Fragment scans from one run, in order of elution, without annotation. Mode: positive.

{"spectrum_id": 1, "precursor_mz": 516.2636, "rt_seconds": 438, "mass": [66.0350, 70.0667, 94.8563, 109.8742, 127.0892, 129.1125, 134.0175, 136.0802, 139.0737, 150.9948, 162.0561, 169.1524, 173.0865, 234.1048, 254.9467, 262.1689, 272.1840, 309.1181, 339.1122, 341.1546, 348.0891, 354.1855, 356.0447, 365.1233, 381.0952, 382.1660, 401.2003, 409.1607, 436.4186, 441.7961, 447.2302, 472.2232, 486.7790, 498.0681, 498.2344, 509.1220], "intensity": [25, 50, 25, 25, 25, 25, 25, 50, 25, 25, 25, 25, 25, 25, 25, 25, 100, 25, 21, 21, 25, 25, 25, 25, 25, 25, 50, 25, 25, 25, 25, 25, 25, 25, 25, 25]}

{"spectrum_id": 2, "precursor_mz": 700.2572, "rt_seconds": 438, "mass": [45.9758, 78.9237, 81.9702, 105.1229, 108.0829, 112.8656, 151.8976, 158.1105, 175.8170, 196.0616, 203.0535, 216.1531, 221.0923, 234.1112, 239.2482, 243.0500, 252.2343, 300.9911, 343.1407, 354.1168, 365.1690, 371.1174, 374.0933, 426.0555, 440.9044, 468.7603, 485.9917, 498.2940, 516.2435, 582.7938, 587.7918, 592.1988, 603.2762, 621.3522, 669.1885, 700.2500], "intensity": [18, 35, 18, 18, 18, 18, 18, 18, 18, 18, 18, 18, 18, 18, 18, 18, 18, 18, 18, 18, 18, 18, 35, 18, 18, 18, 18, 18, 18, 18, 18, 18, 18, 18, 18, 100]}

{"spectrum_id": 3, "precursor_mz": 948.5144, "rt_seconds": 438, "mass": [47.0406, 90.0128, 206.1755, 226.1254, 235.8195, 245.8934, 253.7566, 324.0706, 340.9029, 359.3299, 370.7845, 372.3910, 387.3125, 551.9062, 561.7755, 595.9016, 604.8478, 643.0977, 647.2778, 650.1593, 652.2573, 662.9573, 666.5481, 678.3997, 681.3605, 695.0161, 700.2686, 700.4174, 711.8449, 722.6281, 755.1161, 803.0894, 831.7531, 866.4744, 945.5687, 948.5183], "intensity": [2, 2, 2, 2, 2, 3, 2, 3, 2, 2, 2, 2, 2, 2, 2, 2, 2, 3, 2, 2, 2, 2, 2, 2, 2, 2, 5, 3, 2, 2, 2, 2, 2, 2, 3, 100]}

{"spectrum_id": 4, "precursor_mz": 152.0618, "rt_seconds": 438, "mass": [41.0424, 41.9040, 45.0608, 50.9401, 55.0312, 56.0493, 64.9013, 65.0191, 66.0099, 72.0963, 74.9972, 76.0549, 77.0472, 79.0398, 80.0513, 81.0376, 83.0284, 92.0509, 93.0134, 94.9179, 95.0549, 98.0556, 99.0014, 102.9569, 106.0716, 106.8968, 107.0771, 108.0478, 110.0392, 111.9269, 112.0369, 112.8924, 118.0066, 134.0631, 135.0346, 139.1019], "intensity": [16, 16, 16, 16, 37, 19, 16, 16, 16, 16, 16, 16, 16, 19, 37, 16, 37, 19, 16, 16, 19, 16, 16, 16, 19, 16, 100, 16, 37, 16, 16, 16, 16, 37, 56, 19]}

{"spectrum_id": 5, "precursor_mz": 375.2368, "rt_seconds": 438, "mass": [60.0828, 84.0856, 97.0312, 110.0407, 115.0891, 135.0330, 152.0604, 163.0828, 189.1650, 260.1792, 261.1708, 340.1792], "intensity": [3, 3, 3, 3, 3, 7, 100, 3, 5, 5, 3, 3]}

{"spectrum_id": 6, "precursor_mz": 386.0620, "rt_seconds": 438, "mass": [44.0496, 46.0139, 47.9082, 70.0667, 76.0230, 84.0779, 85.1042, 88.0238, 112.0503, 119.0118, 120.9684, 123.0625, 129.0693, 134.0354, 135.0232, 136.0687, 137.0689, 147.9211, 152.0344, 156.0795, 162.0560, 174.0455, 202.0614, 204.0439, 206.1048, 208.0361, 212.1079, 218.1452, 226.1317, 230.1137, 235.0130, 254.1014, 270.3369, 271.1254, 274.1257, 375.2385], "intensity": [5, 5, 5, 5, 5, 5, 5, 5, 9, 32, 36, 5, 5, 9, 5, 5, 5, 5, 5, 9, 5, 100, 5, 5, 5, 5, 5, 5, 5, 5, 9, 5, 5, 5, 5, 9]}

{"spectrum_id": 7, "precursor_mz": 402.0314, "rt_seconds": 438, "mass": [44.0505, 80.0450, 84.0830, 89.0593, 97.0340, 112.0518, 119.0164, 120.9885, 123.0625, 127.1129, 127.9160, 129.1077, 132.0739, 137.0426, 154.0320, 174.0492, 185.1047, 187.0755, 190.0126, 209.0630, 212.9315, 213.1694, 214.1226, 226.0831, 240.9140, 244.1817, 247.7546, 250.0983, 251.1061, 252.2074, 269.9696, 271.9336, 287.9878, 290.8065, 294.2245, 296.8458], "intensity": [33, 33, 67, 33, 67, 100, 33, 33, 67, 33, 33, 67, 33, 33, 33, 67, 33, 33, 33, 33, 33, 33, 33, 33, 33, 33, 33, 33, 33, 33, 67, 33, 67, 33, 33, 33]}

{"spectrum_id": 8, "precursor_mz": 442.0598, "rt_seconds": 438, "mass": [43.0176, 97.0368, 135.0346, 152.0621, 225.0889, 274.1257, 419.8529], "intensity": [5, 7, 7, 100, 5, 5, 5]}

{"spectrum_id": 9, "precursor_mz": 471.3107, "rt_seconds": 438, "mass": [70.0702, 72.0808, 97.0326, 102.0562, 110.0643, 123.0610, 144.0564, 147.0745, 152.0604, 157.0378, 169.1359, 170.0473, 194.0947, 195.8530, 197.1414, 198.1233, 199.1076, 209.0813, 221.1487, 225.1058, 226.1591, 227.0985, 237.0988, 239.0852, 255.1082, 256.0811, 259.1036, 273.1168, 291.1326, 325.2480, 372.2390, 387.1106, 409.1208, 452.2819, 454.2687, 471.3043], "intensity": [11, 100, 6, 6, 6, 11, 6, 6, 6, 6, 6, 6, 6, 6, 6, 6, 6, 6, 6, 11, 6, 6, 6, 11, 6, 6, 11, 17, 11, 11, 11, 11, 11, 11, 11, 48]}

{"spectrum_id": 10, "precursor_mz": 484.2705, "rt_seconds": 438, "mass": [56.8888, 57.0766, 70.0667, 100.0360, 130.0547, 134.0354, 152.0535, 156.9991, 157.1118, 169.1377, 177.0415, 183.1310, 188.9949, 213.1304, 224.0716, 227.1303, 231.0634, 235.0302, 248.2658, 255.1172, 272.0101, 272.1422, 286.2589, 291.0846, 308.0219, 309.9884, 312.1721, 314.8496, 323.1376, 328.8978, 336.6864, 355.0800, 369.1462, 424.0156, 467.2400, 484.2767], "intensity": [10, 10, 10, 10, 20, 10, 10, 10, 10, 10, 10, 10, 10, 30, 10, 10, 10, 10, 10, 10, 10, 85, 10, 10, 10, 10, 10, 10, 10, 10, 10, 20, 30, 30, 20, 100]}

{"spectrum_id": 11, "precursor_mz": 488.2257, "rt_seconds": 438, "mass": [64.0133, 70.0643, 72.0844, 89.8955, 129.1156, 159.8132, 166.0611, 171.0733, 174.9980, 186.1444, 223.1176, 224.0801, 230.1052, 242.0802, 244.1774, 257.8564, 278.8672, 294.8105, 295.0688, 311.1499, 313.1089, 316.9978, 333.8172, 347.1850, 348.1834, 351.8670, 353.1758, 355.2151, 366.2466, 373.2049, 373.4194, 377.1111, 388.3725, 470.2614, 471.2524, 488.2279], "intensity": [20, 40, 20, 20, 20, 20, 20, 20, 20, 20, 20, 20, 20, 20, 40, 20, 20, 20, 20, 20, 20, 20, 20, 80, 20, 20, 20, 20, 20, 20, 20, 20, 20, 40, 40, 100]}

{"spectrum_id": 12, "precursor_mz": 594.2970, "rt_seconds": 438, "mass": [106.9797, 118.8401, 152.0604, 175.1244, 276.1772, 284.0969, 288.0808, 319.8216, 353.7439, 357.1512, 367.3555, 380.9799, 391.2054, 399.2715, 446.2439, 447.0280, 448.0984, 448.5179, 448.9556, 450.7380, 452.5121, 453.2089, 453.9243, 454.2447, 454.9549, 455.0658, 457.1037, 461.2445, 471.5179, 479.2672, 488.2372, 555.5604, 559.2699, 577.2361, 592.4415, 594.2935], "intensity": [5, 3, 3, 3, 5, 3, 3, 3, 3, 3, 3, 3, 5, 3, 2, 2, 2, 2, 2, 2, 2, 2, 2, 2, 2, 2, 2, 3, 3, 13, 8, 3, 3, 3, 3, 100]}

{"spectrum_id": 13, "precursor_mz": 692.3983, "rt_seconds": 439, "mass": [70.0691, 86.0963, 111.0514, 133.0561, 145.0753, 195.8589, 226.0936, 284.1230, 284.8269, 299.7585, 310.1492, 358.9303, 368.0265, 431.3396, 475.3249, 477.1712, 477.3738, 478.8857, 479.2579, 479.6672, 483.2628, 483.5409, 483.8376, 521.8882, 531.2145, 531.5028, 553.0886, 558.9177, 559.9016, 581.0714, 588.5960, 594.2935, 657.3134, 666.4282, 674.3206, 692.3953], "intensity": [4, 4, 4, 4, 4, 4, 4, 4, 4, 4, 4, 4, 4, 4, 4, 4, 4, 4, 8, 4, 4, 4, 4, 4, 4, 4, 4, 4, 4, 4, 4, 17, 4, 4, 4, 100]}

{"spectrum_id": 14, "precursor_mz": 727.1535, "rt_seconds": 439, "mass": [113.0717, 129.0997, 135.0314, 152.0621, 184.0736, 259.2597, 287.1204, 302.9423, 315.0167, 316.2226, 348.0995, 359.7881, 364.0740, 365.2575, 386.0578, 388.0762, 437.6701, 449.2296, 540.9567, 543.2406, 547.7966, 548.3625, 551.9028, 552.0480, 552.9465, 554.6167, 555.2490, 556.2562, 556.7104, 557.9446, 592.6228, 596.8486, 623.2487, 692.1734, 692.4175, 706.3920], "intensity": [10, 10, 10, 41, 10, 10, 10, 10, 10, 10, 10, 10, 100, 10, 10, 10, 10, 10, 9, 9, 9, 9, 9, 9, 9, 9, 9, 9, 9, 9, 10, 10, 10, 10, 30, 10]}

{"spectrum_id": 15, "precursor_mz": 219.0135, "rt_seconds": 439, "mass": [59.9728, 84.0804, 86.0245, 98.9790, 99.9657, 108.9187, 121.0302, 134.0711, 135.0868, 136.9373, 139.0372, 140.0515, 140.8326, 144.1053, 147.1512, 148.1450, 148.8095, 154.1017, 154.9000, 156.0706, 156.9568, 158.8587, 161.0860, 163.9363, 166.0357, 166.9315, 170.8895, 173.0087, 174.1011, 174.8362, 176.0070, 176.9498, 197.9333, 199.2345, 202.9893, 208.9126], "intensity": [33, 100, 33, 100, 33, 33, 33, 29, 29, 33, 29, 29, 29, 29, 29, 29, 29, 29, 29, 29, 29, 29, 29, 29, 29, 29, 29, 29, 29, 29, 29, 29, 29, 29, 29, 33]}

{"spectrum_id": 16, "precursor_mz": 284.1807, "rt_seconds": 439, "mass": [70.0714, 82.9349, 84.0482, 85.0303, 89.0579, 98.0681, 107.1367, 108.0507, 109.0302, 110.0746, 112.1024, 118.0340, 123.0594, 126.0614, 130.0947, 136.0687, 144.0699, 150.0464, 152.0621, 156.0812, 162.1150, 166.0647, 168.0683, 176.0443, 182.9693, 194.0555, 200.0447, 200.9302, 206.0381, 211.0816, 225.1099, 231.0462, 234.0702, 239.1133, 244.1202, 248.0178], "intensity": [7, 7, 15, 15, 7, 15, 7, 15, 15, 100, 7, 7, 7, 22, 22, 15, 7, 7, 15, 7, 7, 7, 15, 7, 7, 15, 7, 7, 7, 7, 7, 7, 7, 7, 7, 7]}

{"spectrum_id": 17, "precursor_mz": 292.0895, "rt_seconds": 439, "mass": [71.0654, 72.0462, 74.0122, 76.0242, 84.0456, 85.0406, 100.0191, 102.0561, 107.9995, 109.0581, 116.0212, 118.0829, 127.1129, 128.0367, 130.0515, 131.0502, 131.9947, 134.0256, 136.0392, 140.0216, 141.0478, 146.0332, 149.0238, 152.0344, 153.0637, 155.0295, 156.0127, 161.0556, 162.0309, 163.0289, 177.0414, 181.0638, 187.1370, 223.9958, 231.0505, 265.0368], "intensity": [20, 40, 20, 60, 100, 40, 40, 20, 40, 40, 20, 20, 20, 20, 80, 40, 20, 20, 20, 20, 20, 40, 20, 20, 20, 20, 20, 20, 40, 20, 40, 40, 40, 40, 40, 40]}

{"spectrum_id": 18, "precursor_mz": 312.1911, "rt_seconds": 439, "mass": [67.9154, 70.0667, 72.0796, 73.0265, 81.0338, 83.0450, 84.0443, 89.0566, 97.0575, 110.0746, 112.0890, 116.0742, 121.0503, 123.0812, 123.9433, 130.0515, 130.8910, 131.0535, 138.0727, 146.0825, 148.0065, 150.0619, 153.0498, 155.0855, 156.0847, 158.0927, 166.0629, 175.1262, 180.0856, 182.0713, 184.0812, 189.0007, 210.8815, 217.1148, 227.0645, 235.1249], "intensity": [25, 25, 50, 25, 25, 25, 50, 25, 25, 100, 25, 50, 25, 25, 25, 25, 25, 25, 25, 25, 25, 25, 25, 25, 25, 25, 25, 75, 25, 25, 25, 25, 25, 50, 25, 50]}

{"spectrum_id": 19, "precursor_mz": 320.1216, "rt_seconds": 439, "mass": [44.0487, 57.9163, 58.0726, 70.0302, 72.0832, 74.0460, 84.0495, 100.0318, 102.0632, 114.0316, 117.9363, 127.0527, 130.0595, 131.9188, 145.9602, 148.0681, 151.0431, 156.0724, 165.9216, 169.0737, 170.0637, 173.9973, 175.1262, 177.9589, 179.9705, 182.0561, 184.8370, 185.0568, 189.0200, 191.9702, 195.0257, 200.0486, 205.0810, 206.9833, 233.0028, 235.0107], "intensity": [20, 20, 20, 20, 20, 20, 20, 20, 40, 20, 20, 60, 40, 20, 100, 40, 40, 20, 20, 40, 20, 20, 40, 40, 40, 20, 20, 20, 60, 100, 20, 20, 20, 20, 40, 40]}

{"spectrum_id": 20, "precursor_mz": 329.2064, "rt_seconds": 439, "mass": [60.0599, 70.0667, 98.9874, 100.0557, 112.0890, 113.0746, 114.1051, 115.0905, 116.0742, 127.0891, 130.1012, 140.0864, 152.0881, 154.0982, 155.0820, 158.0980, 175.1243, 180.0837, 197.1097, 212.1446, 215.1231, 225.1057, 233.1487, 250.1715, 255.1530, 272.1862, 276.1467, 287.1845, 293.1863, 294.1665, 295.1532, 311.1944, 312.1745, 329.2086], "intensity": [11, 100, 22, 5, 7, 7, 15, 6, 14, 53, 8, 6, 8, 4, 26, 15, 90, 5, 4, 6, 23, 4, 4, 4, 22, 4, 4, 4, 6, 5, 6, 4, 13, 57]}

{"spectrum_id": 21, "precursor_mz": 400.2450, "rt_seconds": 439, "mass": [56.0492, 61.0112, 70.0678, 73.0817, 97.0298, 98.0402, 102.0561, 103.0624, 110.0746, 112.0934, 127.0907, 130.1012, 136.0654, 137.0639, 155.0872, 156.0864, 157.1135, 158.1068, 163.0450, 175.1206, 196.9578, 215.1190, 220.9501, 229.1340, 250.1026, 251.1015, 255.1508, 283.1902, 294.1641, 299.1164, 312.1745, 326.1965, 329.2061, 383.2132, 396.4232, 400.2407], "intensity": [12, 12, 24, 12, 29, 12, 24, 24, 12, 12, 29, 18, 100, 24, 24, 6, 6, 6, 6, 29, 12, 12, 12, 12, 29, 63, 12, 12, 12, 18, 12, 12, 45, 29, 12, 70]}

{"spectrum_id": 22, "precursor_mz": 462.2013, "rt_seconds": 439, "mass": [44.0496, 73.0493, 136.0670, 137.0705, 138.1272, 147.0694, 150.0223, 167.0877, 175.1169, 177.9401, 183.0739, 184.0697, 188.0281, 197.1097, 199.0620, 205.0851, 207.0278, 209.1422, 209.2459, 212.1139, 213.1201, 220.9543, 230.1179, 240.1118, 241.0884, 251.1104, 258.1158, 287.9901, 305.9927, 311.1448, 341.0324, 359.0287, 360.3133, 383.2159, 400.2463, 429.1036], "intensity": [38, 38, 25, 13, 13, 13, 13, 13, 13, 13, 13, 13, 13, 13, 13, 25, 13, 13, 13, 25, 13, 13, 25, 13, 13, 25, 25, 38, 13, 25, 100, 13, 13, 25, 50, 38]}

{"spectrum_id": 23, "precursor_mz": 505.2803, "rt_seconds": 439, "mass": [99.8772, 102.1399, 106.8663, 127.1319, 136.0654, 147.1239, 152.0552, 160.8417, 171.0328, 185.0396, 189.9795, 195.0827, 216.1343, 229.1765, 230.0667, 243.0410, 245.0697, 256.9859, 258.1136, 268.1783, 276.1747, 283.0129, 292.0420, 296.1318, 308.0933, 310.1912, 311.0184, 313.9275, 331.1290, 343.0363, 355.9516, 359.1698, 364.0899, 382.9656, 462.2257, 505.2856], "intensity": [20, 20, 20, 20, 20, 40, 40, 20, 20, 20, 20, 40, 20, 20, 20, 20, 40, 20, 20, 20, 20, 20, 20, 20, 20, 20, 20, 20, 20, 40, 20, 40, 20, 20, 40, 100]}

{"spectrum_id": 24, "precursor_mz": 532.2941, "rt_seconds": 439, "mass": [67.0518, 70.0631, 86.0962, 97.0243, 129.1156, 143.0175, 155.1170, 161.1912, 162.1347, 184.0850, 185.0836, 203.9375, 205.0931, 215.1561, 217.0961, 230.1392, 230.8689, 233.1702, 235.1228, 239.1546, 240.1423, 242.0758, 247.0869, 274.1908, 275.1900, 329.2291, 352.0699, 369.9917, 371.1469, 375.2410, 378.1651, 386.1819, 387.1519, 403.2039, 404.1979, 532.2967], "intensity": [7, 7, 7, 7, 7, 29, 7, 7, 7, 7, 7, 7, 7, 7, 7, 7, 7, 7, 7, 7, 22, 7, 7, 7, 7, 7, 7, 7, 7, 7, 7, 7, 7, 7, 7, 100]}

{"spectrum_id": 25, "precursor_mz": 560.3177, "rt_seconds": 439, "mass": [64.9330, 96.8707, 115.0890, 120.9745, 136.0703, 152.0916, 181.1886, 184.0907, 200.1441, 205.1958, 208.1049, 208.9736, 214.1266, 217.2784, 223.0818, 234.8793, 257.1616, 271.1507, 272.0077, 276.1677, 280.7831, 285.1613, 296.0931, 347.1953, 348.0810, 351.1318, 363.0582, 372.8926, 384.2180, 403.8984, 431.0768, 432.2155, 445.1460, 467.1304, 474.8407, 532.3389], "intensity": [33, 33, 33, 33, 67, 33, 33, 67, 67, 33, 33, 33, 100, 33, 33, 33, 33, 33, 67, 67, 33, 67, 33, 33, 33, 33, 33, 33, 33, 33, 33, 33, 33, 33, 33, 67]}

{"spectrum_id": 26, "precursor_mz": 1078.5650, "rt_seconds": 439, "mass": [89.0221, 165.9108, 176.1058, 234.7953, 249.2676, 256.9926, 258.1248, 279.1042, 286.8821, 305.9583, 316.0851, 325.8108, 336.2531, 349.7900, 385.0283, 398.3395, 400.9608, 445.9766, 475.2021, 498.3940, 515.1677, 542.2844, 560.0975, 560.3038, 563.6687, 571.6378, 622.7363, 632.7998, 660.1554, 674.8167, 685.8318, 713.7355, 723.1981, 780.8151, 809.9937, 1078.5685], "intensity": [25, 25, 25, 25, 25, 25, 25, 25, 25, 25, 25, 25, 25, 25, 25, 25, 25, 25, 25, 25, 25, 25, 25, 75, 25, 25, 25, 25, 25, 25, 25, 25, 25, 25, 25, 100]}

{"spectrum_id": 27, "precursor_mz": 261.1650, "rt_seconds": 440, "mass": [56.0356, 69.0330, 81.0363, 84.0856, 85.0355, 97.0312, 98.9874, 101.1100, 109.0331, 115.0423, 127.0432, 128.0336, 129.1060, 130.0884, 133.0674, 135.0738, 139.9933, 141.1046, 142.0427, 145.0533, 147.1222, 159.0608, 163.0828, 165.1315, 165.9289, 166.9969, 167.8935, 169.8879, 173.9936, 174.9068, 176.9928, 179.1175, 185.0703, 196.2170, 205.0992, 214.7749], "intensity": [4, 8, 12, 100, 8, 4, 40, 4, 8, 4, 4, 4, 8, 12, 4, 4, 4, 8, 4, 4, 4, 4, 3, 3, 3, 3, 3, 3, 4, 3, 3, 3, 4, 4, 4, 4]}

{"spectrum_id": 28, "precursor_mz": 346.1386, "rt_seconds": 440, "mass": [57.0745, 60.0414, 70.0690, 72.9821, 82.0694, 84.0830, 98.9860, 112.0518, 119.0133, 120.9684, 123.0485, 134.0370, 136.0638, 137.0689, 139.0488, 158.0927, 166.0394, 171.0200, 174.9775, 175.0890, 177.0471, 181.0582, 185.0932, 197.0782, 199.9712, 208.0989, 212.0526, 214.0485, 215.0242, 229.1128, 231.0697, 235.0022, 241.0492, 244.9883, 248.1086, 249.0836], "intensity": [19, 9, 96, 9, 9, 19, 100, 9, 28, 66, 9, 47, 19, 9, 9, 9, 9, 9, 9, 9, 19, 9, 19, 9, 9, 9, 9, 9, 9, 9, 9, 9, 9, 9, 19, 19]}

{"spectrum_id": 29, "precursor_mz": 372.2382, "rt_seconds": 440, "mass": [49.0550, 58.0683, 63.8874, 70.0679, 77.8734, 84.0805, 97.0340, 111.0499, 119.0148, 120.9514, 123.0641, 129.1060, 130.0467, 134.0403, 137.9440, 143.9080, 147.0898, 153.9500, 155.0785, 163.0505, 166.0720, 166.8753, 178.0733, 199.0739, 208.1212, 209.1301, 226.1676, 227.1091, 228.0737, 232.0985, 233.2904, 244.1356, 248.1020, 337.1661, 351.9645, 372.2390], "intensity": [33, 33, 33, 67, 33, 33, 33, 67, 33, 33, 33, 100, 33, 33, 33, 33, 33, 33, 33, 33, 33, 33, 33, 33, 33, 33, 67, 33, 33, 33, 33, 100, 67, 33, 67, 67]}

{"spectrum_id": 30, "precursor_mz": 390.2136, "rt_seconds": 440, "mass": [60.9486, 62.0076, 84.0830, 102.0519, 110.0775, 112.9073, 113.0627, 123.0563, 125.0457, 128.0240, 129.1044, 130.0884, 147.1188, 152.0500, 168.0738, 169.0664, 172.0544, 185.1085, 186.1290, 190.0823, 195.0768, 198.0956, 199.0977, 204.1383, 216.1013, 227.1006, 230.1051, 243.1528, 244.1488, 246.0564, 258.1317, 261.1639, 266.7419, 274.0768, 275.0176, 372.2010], "intensity": [17, 17, 67, 17, 17, 17, 17, 17, 17, 17, 67, 33, 33, 17, 17, 17, 17, 17, 50, 17, 17, 17, 17, 33, 17, 17, 17, 17, 17, 17, 17, 33, 17, 17, 17, 100]}

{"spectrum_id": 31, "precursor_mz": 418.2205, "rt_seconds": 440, "mass": [102.0562, 123.0578, 127.8635, 129.1076, 130.0467, 141.0779, 147.0200, 147.1393, 148.0630, 157.0995, 159.9411, 172.0765, 172.9441, 173.0716, 175.1225, 197.1058, 206.0664, 210.1108, 215.1252, 224.8696, 230.7345, 232.8549, 237.1009, 251.9218, 252.1003, 257.9195, 264.7601, 268.1507, 269.1297, 270.0850, 275.8013, 276.1515, 277.7418, 289.1695, 372.2173, 401.2142], "intensity": [100, 25, 25, 25, 25, 25, 25, 25, 25, 25, 25, 50, 25, 25, 75, 25, 75, 25, 25, 25, 25, 25, 50, 25, 25, 25, 25, 25, 50, 25, 25, 25, 25, 50, 50, 50]}

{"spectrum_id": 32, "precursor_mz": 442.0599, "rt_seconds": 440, "mass": [54.9718, 84.0753, 85.9959, 97.0312, 102.0505, 104.0420, 107.1192, 118.1013, 129.9570, 135.0379, 136.0638, 142.8865, 152.0604, 153.0846, 158.0645, 174.0103, 175.1318, 209.1281, 216.1199, 223.0294, 226.0852, 230.0476, 241.1016, 244.0061, 244.1312, 262.1346, 269.0997, 271.0583, 273.1237, 273.2654, 274.0955, 275.1039, 292.1189, 310.3076, 313.2233, 418.2332], "intensity": [3, 3, 3, 10, 3, 3, 3, 3, 3, 7, 7, 3, 100, 7, 3, 3, 3, 3, 3, 3, 3, 3, 3, 3, 3, 3, 3, 3, 7, 3, 7, 3, 7, 3, 3, 10]}

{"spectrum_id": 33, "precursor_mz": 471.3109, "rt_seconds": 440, "mass": [70.0655, 72.0820, 112.0592, 123.0547, 129.1044, 145.9535, 146.8156, 147.0933, 152.0587, 155.9987, 157.0537, 162.0328, 162.9446, 167.8552, 169.1505, 178.9765, 188.0822, 208.0746, 211.1102, 213.1038, 216.9140, 223.9854, 225.1015, 227.1260, 238.0866, 266.1660, 270.0342, 273.1261, 273.7419, 292.1189, 325.2328, 372.2525, 407.2666, 435.1540, 436.1778, 453.1969], "intensity": [9, 100, 9, 14, 18, 5, 5, 5, 9, 5, 5, 9, 5, 5, 5, 5, 5, 14, 5, 5, 5, 5, 14, 5, 5, 5, 5, 14, 9, 9, 9, 9, 9, 9, 9, 9]}

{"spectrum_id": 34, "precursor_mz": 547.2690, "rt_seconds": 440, "mass": [70.0643, 72.0820, 115.0906, 143.0865, 144.0699, 158.0980, 175.1188, 184.0812, 196.9007, 198.8202, 201.0438, 210.1149, 216.0745, 223.0903, 259.1556, 274.0978, 276.7193, 278.7381, 297.1049, 299.8680, 313.1089, 323.1022, 324.0882, 325.0630, 330.3853, 346.0546, 350.6975, 373.1668, 374.1611, 384.2098, 387.1077, 394.2996, 471.3195, 503.2502, 529.2566, 547.2671], "intensity": [2, 2, 2, 1, 1, 2, 2, 2, 1, 1, 1, 1, 1, 1, 3, 2, 1, 1, 1, 1, 1, 1, 1, 1, 1, 1, 1, 1, 1, 1, 1, 1, 2, 2, 5, 100]}

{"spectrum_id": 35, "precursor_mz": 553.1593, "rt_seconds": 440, "mass": [99.0601, 122.0559, 139.8288, 146.9842, 151.8387, 152.0656, 156.1954, 175.1281, 175.9697, 177.0377, 208.2023, 209.0610, 211.0347, 222.9098, 261.8389, 277.0607, 277.9269, 286.7823, 305.0397, 308.1033, 310.1393, 313.1835, 319.3216, 321.7647, 328.1692, 330.8325, 355.0826, 380.0779, 384.0473, 407.2184, 411.7715, 455.1227, 516.6170, 536.1330, 547.2671, 553.1613], "intensity": [16, 8, 8, 8, 8, 8, 8, 8, 8, 8, 8, 16, 8, 8, 8, 16, 8, 8, 24, 16, 8, 16, 8, 16, 8, 8, 16, 16, 16, 8, 8, 24, 16, 16, 100, 78]}

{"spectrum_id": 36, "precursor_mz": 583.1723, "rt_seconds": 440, "mass": [94.0204, 130.0483, 169.0664, 177.0377, 181.0676, 201.0358, 211.0265, 227.0794, 231.0527, 235.0280, 244.1027, 259.0334, 261.0685, 265.0506, 276.0744, 277.0490, 278.0886, 280.0489, 281.1389, 304.0587, 307.0631, 308.0934, 322.0648, 325.0782, 334.0689, 351.0950, 355.0905, 362.0736, 379.0922, 409.1037, 436.1161, 437.1057, 454.1248, 491.1076, 508.1329, 553.1646], "intensity": [12, 12, 19, 25, 12, 12, 48, 25, 70, 12, 12, 12, 19, 12, 25, 19, 12, 19, 12, 19, 87, 12, 19, 12, 19, 19, 69, 25, 40, 19, 25, 19, 100, 31, 97, 19]}

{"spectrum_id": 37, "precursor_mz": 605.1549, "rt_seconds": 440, "mass": [184.7989, 193.1482, 211.0245, 211.8009, 215.9794, 225.2660, 231.0655, 233.0072, 234.2767, 237.7939, 245.9263, 248.0665, 255.0072, 263.1253, 265.0346, 266.0766, 267.0656, 280.0113, 287.0227, 296.9451, 298.0480, 299.2623, 307.0705, 325.0706, 332.0478, 355.0958, 362.0575, 454.1308, 476.1003, 508.1456, 543.1128, 565.1613, 583.1838, 587.1546, 588.1221, 605.1483], "intensity": [3, 3, 6, 3, 3, 3, 3, 3, 3, 3, 3, 3, 3, 3, 3, 3, 3, 3, 3, 3, 3, 3, 3, 6, 6, 6, 9, 9, 19, 9, 12, 9, 6, 6, 12, 100]}

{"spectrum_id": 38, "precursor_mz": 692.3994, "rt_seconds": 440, "mass": [178.0489, 190.0145, 202.1513, 208.0888, 213.1304, 245.0345, 264.9317, 266.8199, 279.9643, 285.1353, 295.3054, 298.3416, 305.3221, 306.9031, 327.6933, 332.0299, 336.2687, 367.6572, 370.3677, 379.7547, 386.0688, 393.1674, 406.8243, 407.2524, 417.9171, 418.7104, 422.2637, 425.1073, 426.9608, 428.3239, 448.0567, 476.1187, 517.6909, 543.1194, 605.1725, 692.3952], "intensity": [6, 6, 6, 6, 6, 6, 6, 6, 11, 6, 6, 6, 6, 6, 6, 6, 6, 6, 6, 6, 6, 6, 6, 11, 6, 11, 6, 6, 6, 6, 6, 11, 11, 11, 17, 100]}

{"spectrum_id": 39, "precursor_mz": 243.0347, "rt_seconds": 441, "mass": [57.0183, 63.0244, 67.0450, 69.0366, 70.0656, 81.0364, 82.0644, 85.0304, 93.0582, 95.0358, 97.0466, 98.9833, 102.9684, 109.0318, 112.0267, 123.0564, 135.0805, 139.0573, 140.1149, 142.8581, 154.8775, 156.9552, 165.9273, 166.0921, 166.9953, 168.0266, 168.9332, 170.1391, 172.9628, 173.1366, 174.0216, 176.9314, 177.2287, 179.0801, 181.2287, 193.0117], "intensity": [50, 50, 50, 50, 50, 100, 50, 50, 50, 50, 50, 50, 50, 100, 50, 50, 50, 50, 50, 50, 50, 50, 43, 43, 43, 43, 43, 43, 43, 43, 43, 43, 50, 50, 50, 50]}

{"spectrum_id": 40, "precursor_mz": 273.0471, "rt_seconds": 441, "mass": [43.0185, 55.0563, 60.0458, 70.0668, 75.0216, 80.9745, 83.0630, 84.0458, 93.0338, 97.0341, 98.0376, 98.9861, 110.0600, 111.0456, 114.0888, 115.0877, 116.0743, 117.8846, 121.0304, 122.9894, 124.8919, 125.9543, 127.0386, 130.0565, 133.1000, 134.0648, 139.0573, 140.0866, 141.0697, 142.0379, 153.0743, 159.0273, 167.0044, 175.1227, 198.1314, 217.1089], "intensity": [40, 40, 20, 100, 20, 20, 40, 60, 40, 40, 20, 40, 20, 40, 40, 20, 40, 20, 40, 20, 20, 20, 20, 20, 20, 20, 20, 20, 20, 20, 40, 20, 20, 20, 40, 40]}

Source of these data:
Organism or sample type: Homo sapiens
Mass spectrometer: ABI Sciex 6600 TripleTOF
Strain: MCF-7
Genotype: wild type
Material: breast cancer cells
Sample: chromatography: Reversed phase; ACQUITY UPLC BEH Amide (100 x 2.1mm,1.7um)
Data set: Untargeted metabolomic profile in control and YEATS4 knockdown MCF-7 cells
